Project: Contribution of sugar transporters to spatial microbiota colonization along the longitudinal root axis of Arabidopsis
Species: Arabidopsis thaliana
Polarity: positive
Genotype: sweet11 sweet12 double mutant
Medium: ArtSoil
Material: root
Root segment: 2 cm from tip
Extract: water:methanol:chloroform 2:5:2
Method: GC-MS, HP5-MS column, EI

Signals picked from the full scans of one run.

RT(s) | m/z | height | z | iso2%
1271 | 340.2 | 1.3e3 | - | -
1272 | 357.3 | 8.3e3 | 1 | 10
1272 | 111.1 | 8.3e3 | - | -
1272 | 129.0 | 8.1e3 | - | -
1272 | 69.0 | 8.1e3 | - | -
1272 | 83.1 | 6.5e3 | - | -
1272 | 213.1 | 6.3e3 | 1 | -
1272 | 71.1 | 6.3e3 | - | -
1272 | 159.0 | 6.1e3 | 1 | -
1272 | 247.1 | 5.9e3 | 1 | -
1272 | 145.0 | 5.7e3 | - | -
1272 | 98.1 | 5.0e3 | - | -
1272 | 85.1 | 4.7e3 | - | -
1272 | 95.0 | 4.4e3 | - | -
1272 | 246.2 | 4.3e3 | - | -
1272 | 143.0 | 4.2e3 | 1 | -
1272 | 139.1 | 3.9e3 | - | -
1272 | 112.1 | 3.6e3 | - | -
1272 | 113.1 | 3.5e3 | - | -
1272 | 109.1 | 3.4e3 | - | -
1272 | 84.0 | 3.3e3 | - | -
1272 | 91.0 | 3.1e3 | - | -
1272 | 169.1 | 3.1e3 | - | -
1272 | 497.4 | 2.8e3 | 1 | 14
1272 | 173.0 | 2.8e3 | - | -
1272 | 157.0 | 2.7e3 | - | -
1272 | 67.0 | 2.4e3 | - | -
1272 | 356.1 | 2.0e3 | - | -
1272 | 126.0 | 2.0e3 | - | -
1272 | 138.0 | 1.6e3 | - | -
1272 | 137.0 | 1.6e3 | - | -
1272 | 110.0 | 1.5e3 | - | -
1272 | 131.0 | 7.0e3 | - | -
1272 | 117.0 | 6.6e3 | - | -
1272 | 231.1 | 3.5e3 | - | -
1272 | 228.1 | 2.9e3 | - | -
1272 | 215.1 | 2.4e3 | - | -
1272 | 123.0 | 2.3e3 | - | -
1272 | 118.0 | 1.6e3 | - | -
1272 | 116.0 | 1.5e3 | - | -
1272 | 257.0 | 1.4e3 | - | -
1272 | 198.0 | 1.3e3 | - | -
1272 | 128.0 | 1.3e3 | - | -
1272 | 155.0 | 1.3e3 | - | -
1272 | 82.0 | 2.8e3 | - | -
1272 | 266.2 | 2.4e3 | - | -
1272 | 125.0 | 1.9e3 | - | -
1272 | 68.0 | 1.4e3 | - | -
1272 | 132.0 | 4.3e3 | - | -
1272 | 99.0 | 3.0e3 | - | -
1273 | 150.0 | 1.4e3 | - | -
1273 | 185.1 | 7.7e3 | 1 | 16
1273 | 156.0 | 4.2e3 | - | -
1273 | 395.4 | 2.5e3 | 1 | -
1273 | 324.2 | 3.1e3 | - | -
1273 | 414.3 | 2.5e3 | - | -
1288 | 399.0 | 1.4e3 | - | -
1288 | 145.0 | 1.4e3 | - | -
1288 | 369.1 | 4.7e3 | 1 | 27
1288 | 339.0 | 1.4e3 | - | -
1288 | 295.1 | 9.5e3 | 1 | 21
1288 | 282.0 | 9.4e3 | - | -
1288 | 341.0 | 8.9e3 | 1 | -
1288 | 503.1 | 7.7e3 | 1 | -
1288 | 431.1 | 5.6e3 | 1 | 15
1288 | 415.0 | 3.4e3 | 1 | -
1288 | 505.1 | 2.9e3 | 1 | 22
1288 | 401.0 | 2.7e3 | 1 | -
1288 | 205.0 | 2.5e3 | - | -
1288 | 325.0 | 2.2e3 | - | -
1288 | 284.0 | 1.4e3 | - | -
1288 | 475.0 | 1.3e3 | 1 | -
1288 | 279.0 | 1.5e3 | - | -
1297 | 132.0 | 1.6e3 | - | -
1297 | 345.0 | 1.3e3 | - | -
1297 | 289.1 | 4.7e3 | 1 | 28
1297 | 305.1 | 3.7e3 | - | -
1297 | 319.1 | 3.2e3 | - | -
1297 | 197.0 | 3.0e3 | 1 | -
1297 | 219.1 | 2.8e3 | - | -
1297 | 231.1 | 1.8e3 | - | -
1297 | 243.0 | 1.5e3 | - | -
1297 | 130.0 | 1.4e3 | - | -
1297 | 435.1 | 1.4e3 | 1 | -
1297 | 157.0 | 1.4e3 | - | -
1297 | 259.0 | 1.4e3 | - | -
1298 | 129.0 | 7.8e3 | - | -
1298 | 218.1 | 5.4e3 | - | -
1298 | 103.0 | 4.9e3 | - | -
1298 | 318.1 | 4.7e3 | - | -
1298 | 433.2 | 4.1e3 | - | -
1298 | 205.0 | 3.1e3 | - | -
1298 | 293.1 | 2.7e3 | 1 | -
1298 | 434.2 | 2.0e3 | - | -
1298 | 306.0 | 1.5e3 | - | -
1298 | 143.0 | 1.3e3 | - | -
1298 | 199.0 | 1.3e3 | - | -
1298 | 192.0 | 3.9e3 | - | -
1298 | 230.1 | 3.0e3 | - | -
1298 | 206.0 | 1.8e3 | - | -
